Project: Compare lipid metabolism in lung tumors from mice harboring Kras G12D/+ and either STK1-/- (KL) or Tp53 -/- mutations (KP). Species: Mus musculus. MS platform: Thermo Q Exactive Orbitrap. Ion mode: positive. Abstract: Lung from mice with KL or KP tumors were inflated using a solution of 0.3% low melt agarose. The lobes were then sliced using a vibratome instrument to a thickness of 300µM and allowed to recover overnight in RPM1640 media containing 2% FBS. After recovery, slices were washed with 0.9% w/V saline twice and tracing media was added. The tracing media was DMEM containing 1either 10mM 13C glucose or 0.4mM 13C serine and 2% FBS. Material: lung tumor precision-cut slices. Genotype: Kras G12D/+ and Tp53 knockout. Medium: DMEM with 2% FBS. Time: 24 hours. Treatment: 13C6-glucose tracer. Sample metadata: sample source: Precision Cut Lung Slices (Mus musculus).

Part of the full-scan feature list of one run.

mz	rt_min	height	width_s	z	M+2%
832.697	12.57	1.2e6	4	-	-
1440.124	12.57	8.6e5	3	-	-
684.203	12.58	4.6e6	4	1	45
824.770	12.58	4.4e6	23	-	-
1464.174	12.58	4.4e6	5	1	57
758.605	12.58	1.9e6	7	1	-
812.544	12.58	1.8e6	10	-	-
956.807	12.58	1.8e6	11	1	-
1462.160	12.58	1.6e6	6	1	-
1581.206	12.58	1.4e6	3	-	-
765.562	12.58	1.4e6	8	-	-
970.718	12.58	1.4e6	5	1	-
1436.104	12.58	1.1e6	5	1	-
813.770	12.58	5.1e6	16	-	-
1422.126	12.58	3.7e6	5	1	41
863.685	12.58	3.5e6	6	1	22
632.525	12.58	3.2e6	9	-	-
1470.089	12.58	2.8e6	6	1	-
1446.130	12.58	2.7e6	4	1	-
635.535	12.58	2.6e6	6	1	-
1490.144	12.58	2.0e6	8	1	54
1446.087	12.58	1.9e6	6	1	-
1482.171	12.58	1.7e6	13	-	-
1496.103	12.58	1.7e6	6	1	68
1427.068	12.58	1.2e6	5	1	-
561.524	12.59	5.9e6	5	1	-
764.676	12.59	3.3e6	9	-	-
1420.112	12.59	2.1e6	7	1	-
731.544	12.59	1.3e6	6	-	-
882.792	12.59	1.0e6	13	1	-
1439.119	12.59	9.7e5	5	-	-
1488.176	12.59	9.1e5	3	-	-
831.654	12.60	3.4e6	5	1	-
1512.138	12.60	1.9e6	7	-	-
808.622	12.60	1.2e6	6	-	-
1496.145	12.60	1.1e6	7	1	-
714.585	12.60	8.3e5	3	1	-
797.652	12.61	6.1e6	6	1	14
1454.096	12.61	4.3e6	5	1	50
1490.189	12.61	2.1e6	5	1	-
1537.214	12.61	1.1e6	10	-	-
694.598	12.61	1.1e6	6	-	-
802.574	12.61	1.0e6	6	-	-
591.498	12.61	8.8e5	9	-	-
875.771	12.62	7.7e6	16	1	-
814.774	12.62	3.9e6	10	-	-
1448.141	12.62	3.6e6	6	1	-
906.791	12.62	3.1e6	19	-	-
575.540	12.62	2.6e6	6	1	-
663.551	12.62	1.7e6	5	-	-
633.528	12.62	1.2e6	8	-	-
1540.206	12.62	1.2e6	7	1	-
1426.063	12.62	1.0e6	6	-	-
540.504	12.63	3.8e6	5	1	-
756.635	12.63	3.7e6	8	-	-
660.541	12.63	3.0e6	6	-	-
707.545	12.63	3.0e6	6	1	-
846.637	12.63	1.8e6	7	-	-
856.789	12.63	1.4e6	17	-	-
902.808	12.63	1.4e6	29	-	-
1409.104	12.63	8.7e5	5	-	-
709.550	12.64	5.2e6	6	1	-
611.535	12.64	4.7e6	7	-	-
573.488	12.64	3.8e6	7	1	-
1492.203	12.64	2.6e6	5	1	37
950.819	12.64	1.6e6	15	-	-
576.498	12.65	2.1e6	6	-	-
1472.101	12.65	2.0e6	9	1	67
827.666	12.65	1.7e6	5	-	-
1450.151	12.65	1.6e6	6	1	-
706.541	12.65	6.7e6	5	-	-
862.632	12.65	6.0e6	17	1	-
848.616	12.65	4.9e6	6	1	20
1558.214	12.65	3.3e6	7	1	-
806.569	12.65	3.0e6	6	1	-
1478.095	12.65	2.6e6	5	1	80
857.792	12.65	2.4e6	19	-	-
893.833	12.65	2.3e6	17	1	-
853.778	12.65	2.2e6	18	1	100
1542.219	12.65	1.0e6	4	-	-
629.551	12.65	8.5e5	3	-	-
871.625	12.65	8.2e5	6	-	-
707.569	12.66	8.6e6	6	1	14
865.642	12.66	4.6e6	8	1	39
757.640	12.66	2.7e6	6	1	-
612.538	12.66	1.6e6	6	-	-
1562.228	12.66	1.5e6	8	-	-
826.663	12.66	1.3e6	4	-	-
788.544	12.66	1.2e6	16	1	-
1542.962	12.66	1.1e6	6	1	-
1565.170	12.66	1.1e6	12	-	-
862.808	12.66	9.9e5	15	-	-
1514.218	12.66	9.9e5	7	-	-
824.657	12.66	9.3e5	4	-	-
598.541	12.66	8.6e5	9	-	-
1522.161	12.66	8.6e5	4	-	-
1342.928	12.67	3.3e6	4	1	48
819.638	12.67	2.3e6	7	1	-
563.540	12.67	2.0e6	5	1	-
951.822	12.67	1.4e6	21	-	-
1624.225	12.67	1.3e6	5	1	69
798.541	12.67	1.2e6	9	-	-
884.768	12.67	1.2e6	16	-	-
910.822	12.67	1.1e6	15	-	-
835.669	12.67	1.1e6	8	1	-
1430.094	12.67	1.0e6	8	1	-
1108.772	12.67	8.7e5	4	-	-
858.795	12.68	1.5e6	18	-	-
860.802	12.68	1.4e6	19	-	-
1583.218	12.68	1.4e6	14	-	-
607.391	12.68	1.3e6	5	-	-
815.776	12.68	1.1e6	9	-	-
1588.168	12.68	9.5e5	5	1	70
847.641	12.68	9.1e5	5	-	-
685.436	12.69	1.1e6	6	1	-
759.592	12.70	2.7e6	4	-	-
1574.211	12.70	2.1e6	5	1	-
665.514	12.70	1.7e6	6	-	-
1538.152	12.70	1.6e6	5	1	-
802.642	12.70	1.3e6	6	-	-
668.524	12.70	9.2e5	6	-	-
624.236	12.70	8.2e5	3	-	-
1564.167	12.71	1.2e6	11	-	-
824.616	12.72	8.7e6	6	1	-
1508.199	12.72	2.6e6	4	-	-
827.627	12.72	1.9e6	6	-	-
1511.210	12.72	1.9e6	6	1	-
1134.788	12.72	1.2e6	4	1	-
784.583	12.72	4.9e6	7	1	-
723.564	12.72	3.9e6	6	1	-
773.638	12.72	3.5e6	4	-	-
783.573	12.72	2.8e6	7	-	-
1528.111	12.72	1.3e6	7	1	-
1466.148	12.72	1.2e6	5	1	101
1523.122	12.72	8.5e5	5	-	-
936.750	12.72	8.0e5	7	-	-
863.811	12.72	7.9e5	14	-	-
777.651	12.73	6.8e6	6	1	66
720.555	12.73	6.2e6	6	1	-
774.642	12.73	5.4e6	6	-	-
771.630	12.73	5.4e6	7	-	-
1519.173	12.73	2.1e6	7	-	-
789.690	12.73	2.0e6	6	1	-
787.684	12.73	1.3e6	6	1	-
1527.205	12.74	7.1e6	5	1	48
775.645	12.74	6.2e6	6	-	-
776.648	12.74	5.2e6	6	-	-
781.665	12.74	2.5e6	6	1	66
928.833	12.74	1.7e6	26	-	-
1507.126	12.74	1.7e6	7	1	-
1464.136	12.74	1.3e6	8	-	-
1482.180	12.74	1.2e6	5	-	-
840.575	12.74	1.0e6	20	-	-
828.630	12.74	8.9e5	5	-	-
1514.152	12.75	5.0e6	5	1	65
793.703	12.75	1.4e6	8	-	-
929.800	12.75	9.1e5	15	-	-
1500.171	12.75	8.9e5	10	1	-
781.584	12.76	8.7e6	7	1	20
774.541	12.76	4.3e6	6	1	-
1524.196	12.76	4.2e6	5	1	60
1504.111	12.76	4.0e6	5	1	56
803.626	12.76	4.0e6	10	1	24
1481.114	12.76	1.8e6	10	1	53
791.698	12.76	1.6e6	6	-	-
1493.165	12.76	1.4e6	6	1	-
1520.181	12.76	1.2e6	9	-	-
1537.223	12.76	1.0e6	7	1	-
816.589	12.76	8.9e5	7	-	-
1523.173	12.76	8.6e5	10	-	-
732.591	12.77	7.1e6	7	1	-
802.575	12.77	1.7e6	5	1	-
535.512	12.77	1.4e6	5	-	-
793.594	12.77	9.0e5	5	-	-
578.513	12.77	8.5e5	16	-	-
1540.167	12.78	2.3e6	9	1	-
820.586	12.78	2.0e6	7	1	-
928.735	12.78	2.0e6	11	-	-
544.543	12.78	1.4e6	6	-	-
569.546	12.78	1.1e6	5	-	-
716.595	12.78	8.1e5	3	-	-
811.749	12.79	2.5e6	9	1	-
534.509	12.79	2.2e6	5	-	-
542.536	12.79	1.1e6	4	-	-
545.546	12.79	9.4e5	4	-	-
807.635	12.79	9.1e5	11	-	-
626.513	12.79	8.0e5	3	-	-
599.610	12.79	7.6e6	4	1	-
581.599	12.79	7.0e6	5	1	13
558.509	12.79	6.2e6	4	1	12
561.519	12.79	4.9e6	5	1	-
536.516	12.79	2.7e6	4	1	-
845.655	12.79	2.5e6	7	1	-
859.798	12.79	2.2e6	17	-	-
641.514	12.79	2.2e6	3	1	-
644.524	12.79	2.1e6	5	1	-
925.725	12.79	2.0e6	9	-	-
540.529	12.79	1.7e6	5	-	-
800.556	12.79	1.6e6	7	-	-
533.506	12.79	1.1e6	4	-	-
571.553	12.79	1.0e6	4	-	-
549.560	12.79	1.0e6	3	-	-
623.504	12.79	8.1e5	4	-	-
942.704	12.79	8.0e5	4	-	-
1498.120	12.80	2.1e6	6	1	-
538.522	12.80	2.1e6	5	-	-
532.502	12.80	1.8e6	4	-	-
546.550	12.80	1.8e6	5	-	-
548.556	12.80	1.5e6	5	-	-
550.563	12.80	1.2e6	5	-	-
573.559	12.80	9.1e5	6	-	-
931.807	12.80	9.1e5	22	-	-
1548.198	12.80	8.7e5	5	-	-
530.495	12.81	1.2e6	5	-	-
696.613	12.81	1.2e6	5	-	-
850.632	12.81	1.1e6	12	-	-
1600.223	12.81	1.0e6	11	-	-
529.492	12.81	9.7e5	4	-	-
1474.121	12.81	8.1e5	4	1	-
637.550	12.82	8.6e6	6	1	-
734.605	12.82	3.9e6	7	1	-
1553.220	12.82	3.7e6	8	1	61
613.556	12.82	1.2e6	7	-	-
813.609	12.83	3.4e6	13	-	-
1550.212	12.83	3.2e6	6	1	64
1542.184	12.83	3.0e6	6	1	61
1584.233	12.83	1.7e6	8	1	82
1603.238	12.83	1.2e6	23	1	-
520.472	12.83	1.0e6	6	-	-
1523.182	12.83	9.0e5	6	-	-
826.572	12.83	9.0e5	8	-	-
1511.173	12.83	8.6e5	3	-	-
930.803	12.83	8.3e5	24	-	-
1477.137	12.83	8.3e5	6	-	-
775.630	12.84	4.9e6	7	1	24
599.503	12.84	4.8e6	5	1	-
697.365	12.84	3.4e6	4	1	-
803.666	12.84	3.3e6	7	1	83
801.659	12.84	3.0e6	8	-	-
797.646	12.84	2.0e6	7	-	-
1563.239	12.84	1.7e6	6	1	-
602.513	12.84	1.5e6	7	-	-
1492.131	12.85	5.2e6	5	1	61
617.514	12.85	5.1e6	6	1	18
1500.134	12.85	3.2e6	5	1	40
1583.251	12.85	2.8e6	4	-	-
799.653	12.85	2.5e6	6	-	-
798.650	12.85	2.0e6	5	-	-
620.524	12.85	1.8e6	7	-	-
1524.135	12.85	1.0e6	6	1	78
1534.178	12.86	7.4e6	5	1	56
802.663	12.86	2.9e6	7	-	-
800.656	12.86	2.8e6	6	-	-
1566.239	12.86	9.9e5	8	-	-
1566.179	12.86	9.9e5	15	1	-
605.550	12.86	6.2e6	7	1	14
731.579	12.86	4.9e6	13	-	-
574.555	12.86	2.2e6	6	1	-
592.566	12.86	1.7e6	9	1	-
807.680	12.86	1.5e6	6	-	-
733.584	12.86	1.2e6	7	-	-
1522.179	12.86	1.0e6	8	-	-
934.818	12.86	8.8e5	9	-	-
1582.247	12.87	4.4e6	5	-	-
1626.241	12.87	2.7e6	6	1	64
758.606	12.87	2.0e6	8	1	-
806.679	12.87	1.5e6	8	-	-
1573.262	12.87	1.4e6	6	1	-
1569.196	12.87	1.2e6	4	-	-
827.722	12.87	1.0e6	7	-	-
1610.249	12.87	8.9e5	9	1	-
1590.247	12.87	8.1e5	5	-	-
818.691	12.88	2.7e6	8	-	-
808.667	12.88	2.6e6	5	1	19
1560.236	12.88	2.3e6	7	1	-
1542.145	12.88	1.6e6	5	1	49
1565.236	12.88	1.5e6	6	-	-
655.566	12.88	9.5e5	7	-	-
1557.232	12.89	4.1e6	7	1	-
1584.193	12.89	1.9e6	4	1	64
1650.298	12.89	1.5e6	5	1	97
824.712	12.89	1.0e6	7	-	-
709.560	12.89	9.2e5	5	-	-
628.603	12.89	8.0e5	3	-	-
1599.278	12.90	8.5e6	5	1	64
716.559	12.90	6.4e6	8	1	-
835.657	12.90	1.6e6	8	-	-
947.723	12.90	1.3e6	7	-	-
818.567	12.90	1.2e6	7	-	-
819.695	12.91	2.0e6	8	1	83
1607.248	12.91	1.4e6	6	1	81
711.566	12.91	1.1e6	10	-	-
803.526	12.91	9.4e5	6	-	-
829.729	12.91	8.3e5	7	-	-
849.626	12.91	8.0e5	8	-	-
1622.331	12.92	4.2e6	5	1	56
1649.297	12.92	1.2e6	6	-	-
823.708	12.93	1.8e6	7	-	-
708.557	12.93	1.4e6	8	-	-
889.701	12.93	8.4e5	11	-	-
825.715	12.93	1.7e6	7	-	-
586.531	12.93	1.5e6	7	-	-
783.601	12.94	2.8e6	7	1	20
946.719	12.94	2.3e6	6	-	-
1602.236	12.94	1.0e6	20	-	-
570.509	12.94	9.0e5	6	-	-
808.698	12.94	8.8e5	4	-	-
694.650	12.95	1.3e6	13	-	-
587.535	12.96	8.5e6	7	1	11
781.596	12.96	2.7e6	7	-	-
799.641	12.96	2.1e6	3	-	-
666.640	12.96	1.0e6	8	-	-
1339.884	12.97	4.6e6	7	1	32
972.736	12.97	4.3e6	6	1	-
760.622	12.97	2.6e6	7	1	-
567.499	12.97	1.6e6	6	1	-
813.548	12.97	1.3e6	24	-	-
848.629	12.97	8.8e5	16	-	-
618.582	12.98	3.6e6	5	1	-
882.755	12.98	3.4e6	12	1	-
600.572	12.98	2.7e6	6	1	-
820.585	12.98	1.2e6	4	1	-
790.575	12.98	8.6e5	5	-	-
862.808	12.98	7.9e5	17	-	-
757.708	12.99	8.3e6	9	1	-
862.632	12.99	4.4e6	6	1	-
834.713	12.99	3.5e6	5	1	25
828.693	12.99	2.0e6	5	1	-
873.641	12.99	1.8e6	15	-	-
589.480	12.99	1.4e6	6	-	-
860.614	12.99	1.0e6	17	-	-
863.812	12.99	9.3e5	18	-	-
856.642	12.99	8.8e5	4	-	-
520.473	12.99	1.3e6	5	-	-
678.604	12.99	1.1e6	5	1	-
1605.251	12.99	9.3e5	7	1	-
885.765	13.00	5.6e6	11	1	-
644.524	13.00	3.9e6	6	1	-
641.514	13.00	3.5e6	6	-	-
696.614	13.00	3.3e6	6	1	-
826.632	13.00	2.1e6	7	1	-
764.608	13.00	2.1e6	7	-	-
626.514	13.00	2.1e6	5	1	-
840.575	13.00	8.1e5	13	-	-
775.595	13.01	3.9e6	7	1	32
846.622	13.01	3.2e6	24	-	-
859.798	13.01	2.0e6	19	-	-
623.503	13.01	1.7e6	6	1	-
616.530	13.01	1.6e6	6	1	-
931.842	13.01	1.4e6	19	-	-
663.496	13.01	1.3e6	6	1	-
531.463	13.01	9.3e5	16	-	-
826.672	13.01	8.9e5	8	-	-
872.638	13.02	2.1e6	24	-	-
837.620	13.02	2.1e6	10	-	-
666.506	13.02	1.7e6	5	1	-
858.795	13.03	2.0e6	16	-	-
642.518	13.03	1.8e6	5	-	-
870.695	13.03	1.4e6	13	1	-
911.781	13.03	1.2e6	21	-	-
825.669	13.03	8.6e5	5	-	-
562.556	13.04	1.4e6	5	-	-
1024.816	13.04	1.2e6	17	-	-
580.567	13.04	1.1e6	6	-	-
932.847	13.04	1.0e6	21	1	-
867.684	13.04	9.5e5	17	-	-
854.720	13.05	3.7e6	15	1	-
827.676	13.05	9.3e5	8	-	-
776.617	13.06	6.2e6	8	-	-
864.708	13.06	3.9e6	22	-	-
888.648	13.06	2.1e6	6	1	-
573.488	13.06	9.7e5	13	-	-
912.782	13.06	8.0e5	12	-	-
853.716	13.06	7.9e5	14	-	-
1631.267	13.06	7.9e5	2	-	-
829.680	13.06	1.7e6	9	-	-
847.625	13.06	1.7e6	23	-	-
861.805	13.06	1.7e6	21	-	-
788.545	13.06	1.5e6	21	-	-
703.575	13.06	1.2e6	42	-	-
645.558	13.06	8.8e5	18	-	-
908.771	13.06	8.0e5	20	-	-
811.749	13.07	3.8e6	13	-	-
1023.812	13.07	1.5e6	16	-	-
779.627	13.08	3.8e6	8	1	-
851.710	13.08	3.6e6	14	1	-
848.653	13.08	2.2e6	15	1	-
640.500	13.08	1.4e6	5	-	-
929.836	13.08	1.0e6	16	-	-
957.859	13.08	9.8e5	21	-	-
818.591	13.08	7.9e5	22	-	-
704.560	13.09	7.5e6	7	1	12
758.222	13.09	5.7e6	5	1	46
602.514	13.09	4.9e6	6	1	-
756.591	13.09	3.7e6	8	1	-
839.692	13.09	3.6e6	8	-	-
777.620	13.09	2.9e6	8	1	-
748.612	13.09	2.7e6	4	-	-
865.711	13.09	2.1e6	21	-	-
801.647	13.09	1.7e6	9	-	-
